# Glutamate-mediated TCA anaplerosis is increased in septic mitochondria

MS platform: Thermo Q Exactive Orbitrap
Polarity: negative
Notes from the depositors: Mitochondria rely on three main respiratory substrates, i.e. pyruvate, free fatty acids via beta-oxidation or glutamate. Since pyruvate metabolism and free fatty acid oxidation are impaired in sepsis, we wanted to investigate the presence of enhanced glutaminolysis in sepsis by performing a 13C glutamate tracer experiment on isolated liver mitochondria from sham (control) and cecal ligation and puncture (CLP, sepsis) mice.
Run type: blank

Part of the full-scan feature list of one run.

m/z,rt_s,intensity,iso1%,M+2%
242.177,1668,1.9e6,-,-
292.193,1668,1.8e6,-,-
466.330,1668,1.3e6,29,-
359.235,1669,8.9e6,-,-
226.218,1669,2.0e6,-,-
251.166,1669,1.8e6,-,-
322.276,1669,1.2e6,-,-
352.181,1669,4.3e6,15,-
391.290,1669,2.8e6,20,-
198.151,1669,2.3e6,-,-
334.240,1669,2.1e6,23,-
347.235,1669,1.7e6,23,-
170.119,1670,4.5e6,8,-
439.356,1670,2.9e6,-,-
196.135,1670,1.3e6,-,-
453.039,1670,1.4e6,-,-
127.077,1671,2.9e6,-,-
294.208,1671,2.2e6,-,-
347.245,1671,1.9e6,-,-
263.166,1672,5.7e6,-,-
238.182,1672,3.5e6,15,-
281.177,1672,2.5e6,18,-
361.032,1672,2.2e6,16,-
447.136,1672,1.9e6,22,-
154.088,1672,1.2e6,-,-
341.129,1672,1.3e6,-,-
368.318,1672,1.3e6,-,-
291.172,1673,1.7e6,-,-
350.235,1673,3.4e6,19,-
262.182,1673,3.0e6,19,-
335.271,1674,7.5e6,19,-
365.246,1674,6.7e6,21,-
288.219,1674,3.5e6,16,-
266.213,1674,2.6e6,18,-
200.166,1674,1.3e6,-,-
356.318,1674,2.4e6,27,-
330.230,1674,1.4e6,-,-
397.272,1675,1.2e6,-,-
284.224,1676,5.1e6,16,-
354.229,1676,3.3e6,18,-
183.140,1676,2.6e6,-,-
100.077,1676,2.2e6,-,-
355.297,1676,1.9e6,26,-
317.245,1676,1.1e7,16,-
342.229,1676,7.7e6,19,-
274.146,1676,1.6e6,-,-
409.345,1676,1.6e6,32,-
427.356,1676,1.2e6,-,-
343.213,1677,1.1e7,17,-
281.188,1677,7.4e6,18,-
257.224,1677,6.9e6,17,-
320.201,1677,2.5e6,19,32
395.366,1677,2.1e6,26,-
283.087,1677,1.2e6,-,-
214.182,1677,7.3e6,14,-
381.277,1677,6.0e6,22,-
351.182,1677,4.4e6,18,-
314.198,1677,3.6e6,17,-
252.161,1677,2.3e6,-,-
290.177,1677,2.2e6,18,-
243.161,1677,2.1e6,-,-
384.277,1677,1.7e6,30,-
188.112,1677,1.5e6,-,-
324.219,1677,1.3e6,-,-
431.293,1678,3.6e6,28,-
362.282,1679,7.8e6,20,-
467.351,1679,7.7e6,27,-
349.251,1679,4.6e6,24,-
309.219,1679,3.1e6,16,-
394.184,1679,1.6e6,-,-
433.309,1679,1.2e6,-,-
488.409,1680,1.1e7,27,-
443.306,1680,2.3e6,32,37
437.340,1680,1.4e6,-,-
357.240,1680,1.4e6,-,-
593.466,1680,1.3e6,36,-
449.267,1680,1.3e6,-,-
638.512,1680,8.0e6,38,8
513.393,1680,6.3e6,26,-
470.325,1680,1.8e6,32,-
229.193,1680,1.4e6,-,-
306.208,1681,3.9e6,19,-
351.303,1681,2.8e6,-,-
499.413,1681,1.3e6,-,-
586.482,1681,1.2e6,34,-
533.419,1681,4.4e6,30,-
528.404,1681,3.1e6,28,-
128.145,1681,1.7e6,-,-
231.174,1681,1.5e6,-,-
600.497,1681,1.4e6,35,-
554.339,1681,1.4e6,-,-
353.245,1682,4.0e6,19,-
127.132,1682,3.2e6,-,-
565.346,1682,2.5e6,28,-
313.214,1682,2.1e6,-,-
425.340,1682,1.8e6,23,-
598.445,1682,1.8e6,44,-
124.113,1682,1.8e6,-,-
394.272,1682,6.2e6,21,-
736.506,1682,4.1e6,38,-
172.135,1682,3.7e6,-,-
562.453,1682,2.6e6,31,-
564.440,1682,2.1e6,31,-
362.255,1682,1.8e6,22,-
582.450,1682,1.7e6,33,-
632.315,1682,1.7e6,38,-
350.282,1682,1.6e6,-,-
512.292,1682,1.6e6,-,-
315.155,1682,1.4e6,-,-
570.487,1682,1.3e6,-,-
529.388,1683,8.3e6,27,-
383.256,1683,6.3e6,20,-
511.377,1683,4.5e6,30,-
361.251,1683,4.2e6,-,-
437.304,1683,3.0e6,27,-
367.298,1683,1.6e6,-,-
412.270,1683,1.3e6,-,-
586.518,1684,1.5e6,38,-
518.408,1684,2.5e6,-,-
544.435,1684,1.5e6,45,-
424.308,1684,1.3e6,27,-
280.193,1685,1.6e7,17,-
250.182,1685,5.0e6,17,-
480.284,1685,3.9e6,19,-
401.267,1685,3.5e6,22,-
584.466,1685,2.1e6,36,-
407.329,1685,1.4e6,-,-
325.149,1685,1.3e7,17,4
276.161,1685,5.4e6,-,-
237.117,1685,3.3e6,-,-
397.309,1685,2.6e6,21,-
254.213,1685,2.3e6,-,-
226.218,1685,1.9e6,-,-
389.259,1685,1.7e6,-,-
347.245,1686,1.2e6,-,-
356.245,1687,9.8e6,22,-
353.282,1687,4.5e6,22,-
362.246,1687,3.6e6,20,-
236.094,1687,3.5e6,-,-
213.114,1687,1.9e6,-,-
365.246,1688,1.5e7,21,-
206.156,1688,1.3e7,12,-
395.245,1688,6.7e6,22,-
287.224,1688,4.8e6,17,-
370.261,1688,3.8e6,21,-
309.120,1688,2.4e6,-,-
167.072,1688,1.6e6,-,-
249.099,1688,1.4e6,-,-
246.187,1689,2.3e6,19,-
413.303,1689,1.6e6,-,-
277.145,1689,1.5e7,15,-
242.141,1689,6.2e6,13,-
143.072,1689,4.8e6,-,-
292.156,1689,2.9e6,18,-
172.098,1689,2.8e6,-,-
220.171,1689,2.3e6,17,-
311.187,1689,2.1e6,17,-
180.103,1689,2.0e6,-,-
98.061,1689,1.4e6,-,-
336.219,1689,1.3e6,-,-
357.313,1690,1.2e7,19,-
341.180,1690,6.4e6,20,6
240.234,1690,1.8e6,-,-
252.198,1690,1.8e6,-,-
457.366,1690,1.3e6,30,-
281.224,1691,7.3e6,17,-
341.245,1691,3.6e6,19,-
327.219,1691,2.8e6,19,-
356.318,1691,1.6e6,-,-
420.324,1691,1.5e6,26,-
435.288,1692,7.6e6,23,-
158.119,1692,1.3e6,-,-
300.219,1692,5.4e6,17,-
755.059,1692,2.5e6,36,-
351.266,1693,8.0e6,22,-
293.188,1693,8.9e6,15,-
285.117,1693,4.3e6,13,-
439.319,1693,3.5e6,28,-
241.073,1693,2.7e6,-,-
255.161,1693,2.6e6,18,-
294.208,1693,2.3e6,20,-
325.079,1693,1.8e6,-,-
197.119,1693,1.2e6,-,-
313.251,1694,6.7e6,17,-
408.311,1694,4.4e6,22,-
281.123,1694,1.6e6,-,-
504.346,1694,1.3e6,42,-
359.048,1695,3.1e6,19,-
429.371,1695,2.8e6,25,-
409.215,1696,4.5e6,28,-
265.229,1696,4.0e6,-,-
299.027,1696,4.0e6,-,-
278.177,1696,3.3e6,19,-
238.146,1696,2.0e6,-,-
415.319,1696,2.0e6,24,-
351.186,1696,1.7e6,-,-
429.335,1696,1.3e6,-,-
87.045,1696,1.1e7,-,-
369.277,1696,6.2e6,20,-
439.356,1696,3.3e6,26,-
296.224,1696,3.0e6,20,-
371.256,1696,1.8e6,-,-
181.124,1696,1.6e6,-,-
241.182,1697,8.1e6,14,-
248.203,1697,5.0e6,14,-
417.277,1697,4.5e6,22,-
327.164,1697,3.2e6,17,-
266.213,1697,2.9e6,14,-
427.356,1697,1.6e6,-,-
321.292,1697,1.6e6,-,-
279.161,1697,1.5e6,-,-
279.245,1697,9.7e6,17,-
215.166,1697,8.2e6,-,-
359.185,1697,3.0e6,22,-
654.507,1697,2.3e6,40,-
422.340,1697,1.9e6,30,-
309.256,1698,1.7e6,20,-
308.201,1698,3.5e6,-,-
511.319,1698,1.9e6,33,-
371.067,1698,1.4e6,-,-
279.128,1698,1.3e6,-,-
310.198,1698,1.2e6,-,-
791.625,1699,1.7e6,51,-
258.235,1699,1.3e6,-,-
172.135,1700,1.5e7,-,-
921.663,1700,2.1e6,50,18
761.615,1700,1.4e6,62,-
182.155,1700,2.7e6,-,-
841.673,1701,1.4e7,59,17
811.479,1701,2.3e6,52,-
357.175,1701,2.2e6,-,-
412.271,1701,1.5e6,-,-
224.166,1701,5.2e6,15,-
311.307,1701,2.4e6,29,-
249.150,1701,2.1e6,-,-
494.322,1701,1.8e6,-,-
763.631,1701,1.8e6,60,27
762.598,1701,1.7e6,43,-
708.589,1701,1.5e6,-,-
710.569,1701,1.4e6,-,-
75.844,1701,1.4e6,-,-
694.575,1701,1.2e6,44,-
87.045,1702,1.5e7,6,-
491.348,1702,1.5e7,27,5
170.119,1702,9.8e6,12,-
358.261,1702,9.1e6,22,5
337.250,1702,6.3e6,22,-
421.272,1702,3.9e6,28,-
293.174,1702,2.9e6,-,-
359.256,1702,2.8e6,16,-
308.224,1702,2.4e6,22,-
102.338,1702,1.5e6,-,-
455.314,1702,1.5e6,-,-
236.203,1702,1.4e6,-,-
230.156,1702,7.0e6,16,-
73.029,1702,3.6e6,-,-
741.617,1702,1.8e6,53,-
321.171,1702,1.8e6,-,-
410.363,1702,1.7e6,-,-
411.768,1702,1.4e6,-,-
269.132,1702,1.2e6,-,-
463.319,1703,4.5e6,23,-
253.182,1703,2.4e6,-,-
96.960,1703,2.3e6,-,-
268.156,1703,1.7e6,-,-
198.150,1703,1.2e6,-,-
73.029,1704,1.1e7,-,-
486.227,1704,7.3e6,-,-
714.540,1704,4.1e6,49,-
137.109,1704,3.9e6,-,-
224.130,1704,2.0e6,-,-
403.298,1704,2.0e6,25,-
355.261,1704,1.6e6,-,-
344.264,1704,1.3e6,-,-
692.558,1704,5.5e6,45,-
316.214,1704,4.6e6,16,-
328.214,1704,1.9e6,-,-
311.089,1704,1.2e6,-,-
353.180,1705,1.5e7,18,4
212.166,1705,1.4e7,12,-
243.197,1705,1.1e7,15,-
213.150,1705,6.7e6,14,-
313.250,1705,5.0e6,18,-
286.203,1705,2.8e6,-,-
182.192,1705,2.3e6,-,-
327.230,1705,1.7e6,-,-
581.455,1705,1.5e6,-,-
583.434,1705,1.2e6,-,-
565.424,1705,5.8e6,32,-
587.406,1705,5.7e6,36,-
184.171,1705,3.6e6,-,-
636.497,1705,3.5e6,34,-
238.218,1705,3.2e6,20,-
421.215,1705,2.9e6,26,-
194.119,1705,2.7e6,-,-
487.231,1705,2.2e6,-,-
614.483,1705,2.2e6,31,-
386.292,1705,2.0e6,27,-
364.211,1706,1.4e7,19,-
333.219,1706,7.9e6,21,-
684.346,1706,2.2e6,45,-
283.205,1706,1.4e6,-,-
312.219,1706,4.4e6,20,-
73.029,1706,3.1e6,-,-
570.439,1706,1.5e6,-,-
215.166,1707,1.2e7,12,-
924.373,1707,1.8e6,-,-
567.440,1707,1.5e6,-,-
415.261,1707,1.4e6,-,-
279.161,1707,1.3e6,-,-
180.103,1707,1.2e6,-,-
348.219,1708,1.4e7,22,-
338.235,1708,6.3e6,22,-
370.261,1708,2.9e6,-,-
223.135,1708,2.3e6,-,-
219.140,1708,2.1e6,-,-
382.309,1708,1.7e6,-,-
356.318,1708,1.6e6,-,-
341.234,1708,2.1e6,-,-
344.245,1709,8.1e6,21,-
368.192,1709,4.4e6,18,-
357.313,1709,3.4e6,25,-
355.250,1709,2.0e6,-,-
315.230,1709,1.3e6,-,-
422.102,1709,4.4e6,26,-
463.392,1709,2.4e6,-,-
307.204,1709,2.0e6,-,-
343.213,1709,1.9e6,-,-
233.155,1709,1.4e6,-,-
277.145,1710,1.3e7,14,-
292.193,1710,5.2e6,22,-
441.371,1710,2.2e6,31,-
205.160,1710,1.6e6,-,-
438.097,1710,2.6e6,-,-
324.255,1710,1.8e6,-,-
297.219,1711,1.0e7,17,-
214.182,1711,5.0e6,-,-
363.230,1711,1.8e6,-,-
311.235,1711,1.7e6,-,-
338.307,1711,1.5e6,-,-
301.203,1711,1.2e6,-,-
311.133,1711,7.1e6,14,-
369.313,1711,4.1e6,25,-
694.574,1711,3.1e6,42,-
449.266,1711,3.0e6,30,-
339.164,1711,1.9e6,-,-
753.454,1711,1.5e6,57,-
353.234,1711,1.4e6,-,-
299.271,1711,1.3e6,-,-
328.765,1711,1.2e6,-,-
497.169,1712,1.4e7,27,10
270.208,1712,6.8e6,15,-
181.171,1712,5.9e6,12,-
819.692,1712,5.1e6,47,-
250.182,1712,4.0e6,-,-
519.151,1712,3.5e6,-,-
697.573,1712,3.3e6,45,-
777.610,1712,2.9e6,46,26
682.574,1712,2.8e6,36,-
841.673,1712,1.8e6,61,-
811.479,1712,1.7e6,68,-
447.065,1712,1.3e6,-,-
711.552,1712,1.2e6,-,-
491.348,1713,1.2e7,28,-
763.631,1713,2.3e6,49,-
794.588,1713,2.3e6,44,-
513.265,1713,1.7e6,-,-
344.224,1713,3.2e6,28,-
373.046,1713,2.5e6,-,-
345.277,1713,2.5e6,-,-
741.617,1713,2.2e6,48,-
292.160,1713,1.6e6,-,-
333.208,1713,1.2e6,-,-
625.517,1713,1.2e6,-,-
250.149,1714,4.5e6,-,-
435.288,1714,2.8e6,-,-
695.606,1714,2.6e6,43,-
366.229,1714,1.8e6,-,-
169.087,1714,1.5e6,-,-
336.219,1714,1.5e6,-,-
373.185,1714,1.2e6,-,-
309.208,1714,7.4e6,19,-
357.277,1714,4.2e6,22,-
222.151,1714,1.7e6,-,-
255.161,1714,1.6e6,-,-
390.241,1714,1.4e6,-,-
817.676,1714,1.3e6,-,-
323.224,1715,6.3e6,20,-
368.245,1715,5.2e6,19,-
707.569,1715,5.0e6,40,-
360.240,1715,2.8e6,-,-
274.203,1715,2.5e6,-,-
378.266,1715,2.4e6,-,-
285.256,1715,1.9e6,-,-
225.161,1715,1.3e6,-,-
269.213,1715,1.2e6,-,-
353.282,1715,6.8e6,21,-
227.166,1715,6.3e6,15,-
710.569,1715,5.6e6,41,-
315.255,1715,5.0e6,-,-
